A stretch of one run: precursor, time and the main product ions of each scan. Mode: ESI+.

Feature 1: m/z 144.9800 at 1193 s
59.061, 2
62.929, 15
85.040, 3
103.956, 11
116.972, 2
118.967, 1
121.966, 100
122.970, 1
144.982, 4

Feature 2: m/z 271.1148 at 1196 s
106.929, 2
124.087, 3
135.003, 17
148.087, 3
219.233, 2
225.109, 4
230.139, 5
249.781, 2
271.115, 100

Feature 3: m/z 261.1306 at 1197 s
58.066, 10
59.061, 3
80.948, 5
82.951, 3
90.977, 5
107.967, 4
167.990, 3
194.011, 6
261.131, 100

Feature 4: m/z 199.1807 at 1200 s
62.982, 39
64.978, 60
74.097, 100
90.977, 86
100.076, 33
103.060, 4
116.972, 9
125.961, 6
128.951, 31
131.996, 7
135.946, 9
146.071, 5
146.962, 24
153.957, 4
158.155, 8
158.963, 39
175.986, 9
176.973, 5
181.117, 10
199.180, 36

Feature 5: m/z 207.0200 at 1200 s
58.066, 1
73.065, 1
80.948, 17
83.061, 2
84.960, 2
107.060, 2
115.964, 100
116.972, 3
124.087, 8
125.071, 2
133.975, 28
143.996, 1
147.081, 1
148.087, 9
149.060, 3
156.991, 5
165.114, 24
165.991, 8
166.098, 10
184.001, 12
190.098, 5

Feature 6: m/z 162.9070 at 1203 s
58.066, 7
90.977, 100
105.033, 11
111.987, 8
113.963, 11
114.922, 8
121.016, 41
122.072, 32
139.027, 34
139.086, 8

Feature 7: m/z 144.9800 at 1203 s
59.061, 2
62.929, 17
85.040, 3
103.956, 10
116.972, 2
118.967, 1
121.966, 100
122.970, 1
144.982, 4

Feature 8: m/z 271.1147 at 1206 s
64.978, 2
105.960, 2
124.087, 4
135.003, 19
148.087, 2
230.140, 10
271.115, 100

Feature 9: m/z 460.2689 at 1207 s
55.056, 2
64.978, 5
69.034, 3
90.977, 12
107.085, 4
107.967, 4
119.086, 100
120.088, 4
135.080, 24
273.910, 3
276.209, 3

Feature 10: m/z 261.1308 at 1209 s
57.070, 3
58.066, 12
59.061, 3
73.029, 2
75.058, 3
75.063, 2
90.977, 3
107.967, 4
171.835, 2
194.011, 13
261.131, 100

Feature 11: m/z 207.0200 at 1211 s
73.065, 2
80.948, 20
83.061, 5
84.960, 2
107.060, 3
115.964, 100
116.973, 3
124.087, 9
125.071, 3
133.975, 36
147.080, 2
148.087, 12
149.060, 2
149.071, 2
156.991, 2
165.114, 34
165.991, 10
166.098, 11
171.911, 1
184.002, 12
189.090, 2
190.098, 8

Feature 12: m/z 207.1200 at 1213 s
58.066, 2
80.948, 19
83.060, 3
107.061, 1
115.964, 100
116.972, 1
124.087, 8
133.975, 33
143.997, 1
148.087, 9
149.060, 4
149.071, 3
150.066, 2
150.950, 2
156.991, 5
164.118, 2
165.114, 28
165.991, 6
166.098, 13
184.002, 14
190.098, 7

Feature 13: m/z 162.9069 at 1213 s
54.018, 7
56.085, 7
90.976, 100
119.975, 12
121.016, 50
122.071, 21
122.084, 11
123.079, 17
139.026, 49
140.082, 11

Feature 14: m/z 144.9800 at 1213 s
59.061, 2
62.929, 17
85.040, 2
103.956, 11
116.972, 2
118.967, 1
121.966, 100
122.970, 1
144.982, 4

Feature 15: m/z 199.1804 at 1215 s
52.052, 4
62.982, 35
64.978, 54
74.097, 100
90.977, 82
100.075, 32
116.972, 5
128.951, 10
132.991, 5
134.957, 4
146.962, 18
150.045, 4
158.155, 19
158.965, 29
175.986, 8
181.116, 8
199.181, 32

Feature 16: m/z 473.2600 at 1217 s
59.061, 100
64.978, 19
76.888, 4
89.059, 5
108.027, 4
134.935, 5
156.813, 5
184.890, 7
200.953, 10
248.260, 4

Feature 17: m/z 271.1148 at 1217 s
124.087, 2
135.003, 20
148.087, 3
162.997, 4
225.111, 4
230.141, 4
271.115, 100

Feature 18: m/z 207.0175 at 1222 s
58.066, 2
73.065, 2
80.948, 19
83.061, 4
107.060, 3
107.068, 2
115.879, 2
115.964, 100
116.973, 2
124.087, 10
125.072, 2
133.975, 34
147.081, 2
148.087, 8
149.060, 2
149.072, 2
156.991, 2
165.114, 33
165.991, 10
166.097, 12
184.002, 11
190.097, 8

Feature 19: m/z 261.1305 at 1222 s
50.915, 2
58.066, 6
59.061, 3
80.948, 5
88.907, 2
90.927, 2
107.967, 10
118.075, 3
194.011, 5
261.131, 100

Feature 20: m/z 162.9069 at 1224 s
51.976, 8
90.977, 100
121.016, 55
121.076, 17
122.071, 44
122.084, 12
123.080, 15
139.027, 55
150.898, 12

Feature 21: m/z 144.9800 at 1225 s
59.061, 2
62.929, 16
85.040, 2
103.956, 10
116.972, 1
121.966, 100
122.970, 1
144.982, 5

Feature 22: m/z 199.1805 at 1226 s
62.982, 33
64.978, 47
72.045, 5
74.097, 93
83.086, 5
90.977, 100
100.076, 30
107.926, 4
116.972, 6
125.107, 4
128.951, 16
158.154, 10
158.964, 27
175.986, 6
181.116, 19
199.180, 33

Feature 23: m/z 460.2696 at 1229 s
69.034, 3
90.977, 11
107.086, 3
107.967, 3
119.086, 100
120.089, 3
135.081, 19
146.939, 4
158.965, 4
184.888, 4
223.877, 2
439.447, 3

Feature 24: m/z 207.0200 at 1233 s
58.066, 2
59.061, 2
73.065, 3
80.948, 21
83.060, 4
107.060, 3
115.964, 100
116.053, 2
116.972, 3
124.087, 12
125.071, 2
133.975, 27
148.087, 11
149.060, 2
149.072, 3
164.119, 2
165.114, 47
165.991, 8
166.098, 15
184.002, 10
190.097, 8

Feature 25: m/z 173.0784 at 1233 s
59.061, 3
72.045, 3
89.071, 5
100.112, 5
113.071, 2
127.171, 2
128.046, 2
128.143, 2
130.061, 17
131.082, 24
149.940, 4
173.078, 100

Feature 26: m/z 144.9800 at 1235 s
59.061, 1
62.929, 17
85.040, 2
103.956, 11
116.972, 1
121.966, 100
122.970, 1
144.982, 4

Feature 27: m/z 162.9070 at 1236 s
52.055, 8
67.062, 9
90.977, 100
105.034, 19
120.882, 10
121.016, 47
121.076, 11
122.071, 19
135.092, 13
136.086, 13
139.027, 41
140.082, 15

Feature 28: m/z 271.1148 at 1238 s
55.940, 2
57.070, 2
64.978, 2
65.071, 2
135.003, 21
148.087, 3
200.250, 2
219.029, 2
225.111, 3
226.041, 2
230.140, 4
268.067, 3
271.115, 100

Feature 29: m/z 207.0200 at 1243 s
58.066, 3
74.938, 2
80.948, 21
83.061, 12
91.931, 2
107.061, 3
115.964, 100
124.088, 15
133.975, 30
148.087, 12
149.108, 3
156.991, 4
165.114, 58
165.992, 10
166.098, 12
184.002, 10
190.098, 10

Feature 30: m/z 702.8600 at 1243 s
70.937, 5
90.977, 60
100.111, 5
158.964, 62
226.951, 100
237.855, 6
362.927, 20
542.513, 6

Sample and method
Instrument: Q-Exactive plus
Study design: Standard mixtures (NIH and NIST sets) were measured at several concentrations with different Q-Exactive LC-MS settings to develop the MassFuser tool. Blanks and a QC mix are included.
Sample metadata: run type: blank
Title: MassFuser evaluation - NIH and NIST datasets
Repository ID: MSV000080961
